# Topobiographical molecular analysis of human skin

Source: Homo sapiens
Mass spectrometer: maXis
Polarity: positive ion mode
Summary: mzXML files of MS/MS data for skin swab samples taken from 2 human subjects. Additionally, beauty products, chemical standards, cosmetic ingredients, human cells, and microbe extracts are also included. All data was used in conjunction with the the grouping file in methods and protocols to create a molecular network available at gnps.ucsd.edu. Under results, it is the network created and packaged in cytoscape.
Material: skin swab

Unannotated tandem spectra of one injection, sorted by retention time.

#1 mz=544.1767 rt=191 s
149.0564 9
154.0604 5
181.0474 44
182.0508 8
185.0791 16
199.0565 6
211.1023 6
233.0765 19
315.1154 9
325.0876 7
337.1034 100
338.1043 18
343.1020 15
498.4964 8

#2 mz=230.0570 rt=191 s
105.0313 46
149.0589 100
150.0614 14
151.0667 7
155.1043 6
197.0119 7
202.0687 6
209.1154 6
211.0952 69
212.0981 14
213.1038 6
218.0672 9
219.0724 6
228.1605 8

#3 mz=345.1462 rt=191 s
103.0504 8
105.0321 36
133.0623 12
137.0585 9
142.0753 8
147.0795 8
163.0745 100
164.0761 22
181.0471 16
184.0352 8
263.1219 9
312.0777 9
325.0883 9
327.0752 12

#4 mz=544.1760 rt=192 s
153.0538 5
181.0479 100
182.0495 6
183.0539 6
185.0795 25
199.0588 11
233.0767 8
234.0785 7
293.1061 5
325.0914 10
337.1022 61
338.1074 10
343.1020 32
344.1051 11

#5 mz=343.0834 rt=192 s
105.0322 41
106.0355 7
137.0595 7
151.0751 6
151.1093 6
163.0741 100
164.0784 15
181.0470 29
199.0562 6
238.0834 6
255.0769 7
258.0832 6
260.1474 9
325.0916 9

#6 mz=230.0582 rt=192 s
105.0325 43
105.9883 5
106.0364 10
123.0431 8
149.0585 100
150.0618 27
151.0620 8
176.1569 5
179.0009 6
197.0129 6
204.0293 5
207.0506 4
211.0953 81
212.0974 17

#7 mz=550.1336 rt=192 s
149.0605 7
223.1701 7
233.0727 15
234.0803 7
285.0656 7
316.1936 9
337.1038 100
338.1042 34
339.1103 8
365.1282 10
374.1336 7
453.6717 7
547.2343 10
547.3347 7

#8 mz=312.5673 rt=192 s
105.0329 36
106.0354 11
109.1015 11
149.0269 12
149.0586 100
167.1066 16
178.9970 22
211.0733 12
279.1422 15
283.0261 11
295.0504 13
296.0640 11
310.1612 11
310.2192 14

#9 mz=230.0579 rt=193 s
105.0316 24
106.0360 4
149.0586 100
150.0623 15
151.0642 4
178.9979 3
211.0959 71
212.0985 18

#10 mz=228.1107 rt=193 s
105.0323 27
106.0333 5
149.0585 100
150.0618 13
207.0523 4
211.0955 7

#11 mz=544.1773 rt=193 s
105.0305 8
133.0876 7
149.0613 14
153.0497 8
181.0472 36
182.0532 10
185.0797 11
233.0772 23
315.1190 16
332.1538 8
337.1036 100
338.1041 16
343.1029 15
402.7448 7

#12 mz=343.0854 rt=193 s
97.0658 6
105.0328 57
121.0625 5
144.0571 5
163.0737 100
164.0782 13
181.0497 8
185.1157 5
223.0750 6
235.9774 5
247.0882 10
267.0841 5
305.7426 6
341.1955 7
